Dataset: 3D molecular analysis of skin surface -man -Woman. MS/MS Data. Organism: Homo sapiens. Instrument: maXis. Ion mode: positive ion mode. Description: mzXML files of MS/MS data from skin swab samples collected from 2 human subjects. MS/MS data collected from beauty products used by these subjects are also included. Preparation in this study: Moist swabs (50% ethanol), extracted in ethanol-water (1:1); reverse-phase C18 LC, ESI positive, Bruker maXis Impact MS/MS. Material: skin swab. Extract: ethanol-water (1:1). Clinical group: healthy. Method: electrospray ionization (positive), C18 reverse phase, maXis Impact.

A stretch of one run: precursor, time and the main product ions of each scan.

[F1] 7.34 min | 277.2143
m/z 127.0634 intensité 74, m/z 161.0640 intensité 100, m/z 164.2087 intensité 58, m/z 179.0863 intensité 78, m/z 195.0673 intensité 74, m/z 219.1067 intensité 49, m/z 236.0432 intensité 23, m/z 237.1119 intensité 71, m/z 275.1120 intensité 49

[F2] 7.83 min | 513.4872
m/z 109.1007 intensité 24, m/z 123.1186 intensité 16, m/z 125.1391 intensité 20, m/z 153.9680 intensité 13, m/z 221.2229 intensité 19, m/z 239.2356 intensité 84, m/z 240.2467 intensité 14, m/z 257.2456 intensité 100, m/z 258.2463 intensité 18, m/z 327.2451 intensité 15, m/z 336.1508 intensité 14, m/z 386.2616 intensité 15, m/z 396.1141 intensité 13, m/z 397.2694 intensité 23, m/z 456.3200 intensité 13, m/z 475.4394 intensité 13, m/z 510.3582 intensité 13, m/z 511.3740 intensité 14

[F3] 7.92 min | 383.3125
m/z 109.0644 intensité 8, m/z 117.8566 intensité 6, m/z 128.9550 intensité 6, m/z 162.1495 intensité 7, m/z 171.9908 intensité 6, m/z 221.0051 intensité 6, m/z 229.0509 intensité 7, m/z 237.8232 intensité 7, m/z 243.1844 intensité 8, m/z 338.3422 intensité 16, m/z 341.1808 intensité 6, m/z 342.1840 intensité 7, m/z 372.2166 intensité 6, m/z 378.0681 intensité 9, m/z 381.2325 intensité 6, m/z 381.2906 intensité 12, m/z 381.3956 intensité 6, m/z 383.3126 intensité 100

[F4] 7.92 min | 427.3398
m/z 147.1212 intensité 6, m/z 153.0876 intensité 6, m/z 159.1200 intensité 4, m/z 193.1541 intensité 4, m/z 201.0303 intensité 5, m/z 211.1062 intensité 7, m/z 229.0298 intensité 4, m/z 233.1413 intensité 8, m/z 305.2310 intensité 5, m/z 317.1924 intensité 3, m/z 368.7268 intensité 6, m/z 381.2402 intensité 5, m/z 391.7297 intensité 5, m/z 412.3796 intensité 5, m/z 424.3147 intensité 5, m/z 425.2335 intensité 6, m/z 425.2890 intensité 4, m/z 427.3369 intensité 100

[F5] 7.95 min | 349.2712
m/z 77.9487 intensité 4, m/z 118.9003 intensité 3, m/z 132.0722 intensité 3, m/z 137.1288 intensité 3, m/z 140.1424 intensité 4, m/z 149.0199 intensité 3, m/z 155.1037 intensité 4, m/z 250.0447 intensité 3, m/z 260.7597 intensité 4, m/z 264.1160 intensité 4, m/z 305.2450 intensité 3, m/z 312.9673 intensité 4, m/z 318.0970 intensité 3, m/z 318.8784 intensité 3, m/z 347.1537 intensité 3, m/z 347.2510 intensité 6, m/z 347.2872 intensité 3, m/z 349.2720 intensité 100

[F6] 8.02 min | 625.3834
m/z 199.1694 intensité 7, m/z 233.1657 intensité 8, m/z 283.7820 intensité 7, m/z 291.2161 intensité 7, m/z 297.2827 intensité 7, m/z 311.2908 intensité 7, m/z 315.1753 intensité 7, m/z 339.2672 intensité 7, m/z 473.3113 intensité 7, m/z 481.2740 intensité 8, m/z 489.4146 intensité 7, m/z 534.3603 intensité 7, m/z 582.3459 intensité 8, m/z 592.3882 intensité 7, m/z 603.8312 intensité 10, m/z 616.4995 intensité 7, m/z 623.7756 intensité 11, m/z 625.3837 intensité 100

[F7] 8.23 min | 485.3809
m/z 272.1982 intensité 7, m/z 287.1511 intensité 5, m/z 288.1199 intensité 5, m/z 293.0936 intensité 5, m/z 301.2107 intensité 5, m/z 322.2383 intensité 6, m/z 336.4062 intensité 3, m/z 372.2585 intensité 4, m/z 376.2242 intensité 4, m/z 377.2015 intensité 4, m/z 387.2791 intensité 5, m/z 441.3228 intensité 5, m/z 480.3426 intensité 4, m/z 482.3424 intensité 5, m/z 482.3730 intensité 5, m/z 483.3172 intensité 5, m/z 483.3498 intensité 10, m/z 485.3812 intensité 100

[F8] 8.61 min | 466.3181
m/z 232.1246 intensité 16, m/z 270.9816 intensité 12, m/z 315.0058 intensité 17, m/z 329.1997 intensité 12, m/z 343.3449 intensité 14, m/z 381.3220 intensité 15, m/z 382.2203 intensité 12, m/z 397.9506 intensité 15, m/z 398.1849 intensité 13, m/z 463.1910 intensité 12, m/z 463.2681 intensité 16, m/z 463.3023 intensité 18, m/z 463.3538 intensité 13, m/z 463.8037 intensité 15, m/z 464.3253 intensité 18, m/z 464.3739 intensité 11, m/z 464.8029 intensité 16, m/z 466.3189 intensité 100

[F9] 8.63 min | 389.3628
m/z 113.1404 intensité 34, m/z 117.0888 intensité 20, m/z 125.1325 intensité 27, m/z 127.1465 intensité 14, m/z 141.1636 intensité 21, m/z 149.0203 intensité 100, m/z 151.9006 intensité 21, m/z 193.1403 intensité 19, m/z 197.2219 intensité 31, m/z 207.9259 intensité 16, m/z 255.2663 intensité 32, m/z 256.2702 intensité 14, m/z 273.2831 intensité 18, m/z 279.1642 intensité 20, m/z 283.9698 intensité 15, m/z 303.1346 intensité 18, m/z 313.3115 intensité 29, m/z 341.9486 intensité 15

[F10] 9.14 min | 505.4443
m/z 117.0932 intensité 46, m/z 141.1597 intensité 46, m/z 168.9195 intensité 46, m/z 193.1403 intensité 61, m/z 198.2211 intensité 51, m/z 213.2195 intensité 43, m/z 233.1657 intensité 44, m/z 251.1789 intensité 43, m/z 252.8724 intensité 52, m/z 253.2508 intensité 47, m/z 255.2695 intensité 100, m/z 256.2695 intensité 53, m/z 312.1158 intensité 52, m/z 313.3082 intensité 46, m/z 328.2289 intensité 46, m/z 437.2394 intensité 41, m/z 449.8092 intensité 55, m/z 505.4408 intensité 48

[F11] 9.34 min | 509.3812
m/z 117.1183 intensité 39, m/z 137.1610 intensité 40, m/z 158.0494 intensité 54, m/z 257.3064 intensité 48, m/z 270.3051 intensité 55, m/z 271.0321 intensité 39, m/z 288.0323 intensité 44, m/z 305.0419 intensité 38, m/z 328.9808 intensité 57, m/z 372.0659 intensité 40, m/z 381.3920 intensité 43, m/z 403.3311 intensité 68, m/z 455.9216 intensité 45, m/z 471.6571 intensité 67, m/z 472.5048 intensité 54, m/z 506.4568 intensité 38, m/z 507.2859 intensité 57, m/z 507.4453 intensité 100

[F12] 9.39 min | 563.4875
m/z 117.0843 intensité 47, m/z 123.0917 intensité 32, m/z 175.1309 intensité 31, m/z 197.2277 intensité 54, m/z 226.9545 intensité 46, m/z 233.1517 intensité 26, m/z 251.1864 intensité 43, m/z 291.2105 intensité 26, m/z 313.3075 intensité 100, m/z 316.0143 intensité 26, m/z 429.0927 intensité 26, m/z 454.2487 intensité 27, m/z 496.0818 intensité 26, m/z 540.6730 intensité 25, m/z 546.0034 intensité 36, m/z 560.3767 intensité 40, m/z 561.3116 intensité 31, m/z 561.3970 intensité 82

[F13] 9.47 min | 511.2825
m/z 80.9485 intensité 4, m/z 105.0693 intensité 5, m/z 142.8531 intensité 6, m/z 142.9379 intensité 100, m/z 148.1222 intensité 5, m/z 160.9503 intensité 7, m/z 189.1641 intensité 6, m/z 201.1656 intensité 5, m/z 226.9508 intensité 5, m/z 309.9675 intensité 7, m/z 310.9494 intensité 5, m/z 363.7904 intensité 5, m/z 382.2744 intensité 6, m/z 441.3439 intensité 6, m/z 443.2609 intensité 5, m/z 466.3571 intensité 7, m/z 508.3180 intensité 4, m/z 511.2866 intensité 18

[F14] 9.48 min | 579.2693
m/z 131.0836 intensité 10, m/z 134.1710 intensité 10, m/z 139.8998 intensité 9, m/z 142.9413 intensité 10, m/z 164.9196 intensité 100, m/z 166.9158 intensité 10, m/z 183.1145 intensité 9, m/z 210.9237 intensité 19, m/z 256.2700 intensité 8, m/z 280.2558 intensité 9, m/z 315.0091 intensité 10, m/z 393.2160 intensité 8, m/z 511.2885 intensité 13, m/z 555.6810 intensité 13, m/z 571.7466 intensité 9, m/z 575.9233 intensité 30, m/z 577.4113 intensité 9, m/z 579.2660 intensité 18

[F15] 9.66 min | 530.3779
m/z 134.0213 intensité 15, m/z 135.0033 intensité 12, m/z 142.9388 intensité 11, m/z 156.9434 intensité 10, m/z 158.9150 intensité 16, m/z 226.9563 intensité 10, m/z 267.2173 intensité 17, m/z 369.3578 intensité 14, m/z 396.9031 intensité 12, m/z 397.8235 intensité 11, m/z 463.1309 intensité 11, m/z 497.3409 intensité 13, m/z 519.3814 intensité 13, m/z 527.2770 intensité 11, m/z 527.4263 intensité 30, m/z 528.4326 intensité 11, m/z 528.6114 intensité 13, m/z 530.3809 intensité 100

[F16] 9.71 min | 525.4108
m/z 127.1508 intensité 13, m/z 177.0465 intensité 11, m/z 184.8988 intensité 14, m/z 320.8750 intensité 12, m/z 407.3387 intensité 10, m/z 420.0204 intensité 10, m/z 459.9448 intensité 11, m/z 461.1151 intensité 11, m/z 464.1973 intensité 14, m/z 475.1136 intensité 11, m/z 491.2693 intensité 14, m/z 494.4771 intensité 10, m/z 511.4059 intensité 14, m/z 522.1965 intensité 10, m/z 522.3511 intensité 13, m/z 523.0519 intensité 20, m/z 523.4798 intensité 12, m/z 525.4092 intensité 100

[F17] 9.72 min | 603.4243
m/z 135.0024 intensité 5, m/z 164.9264 intensité 5, m/z 181.0094 intensité 6, m/z 247.0108 intensité 5, m/z 260.9367 intensité 5, m/z 271.9786 intensité 5, m/z 309.9890 intensité 6, m/z 317.1715 intensité 8, m/z 364.1592 intensité 6, m/z 430.9097 intensité 6, m/z 435.1781 intensité 5, m/z 535.9077 intensité 6, m/z 564.6219 intensité 6, m/z 579.3677 intensité 5, m/z 600.4327 intensité 5, m/z 600.7274 intensité 6, m/z 601.3706 intensité 8, m/z 603.4246 intensité 100

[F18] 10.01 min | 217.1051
m/z 104.0763 intensité 14, m/z 146.8849 intensité 6, m/z 180.0708 intensité 8, m/z 217.1050 intensité 100

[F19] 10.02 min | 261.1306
m/z 107.9678 intensité 22, m/z 118.0059 intensité 8, m/z 259.1171 intensité 25, m/z 261.1330 intensité 100

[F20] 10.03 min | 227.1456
m/z 104.9918 intensité 41, m/z 157.0854 intensité 38, m/z 209.1530 intensité 34, m/z 212.1455 intensité 45, m/z 227.1462 intensité 100

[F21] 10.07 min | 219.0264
m/z 117.0604 intensité 9, m/z 171.9723 intensité 8, m/z 195.2060 intensité 10, m/z 200.1279 intensité 8, m/z 217.1052 intensité 100
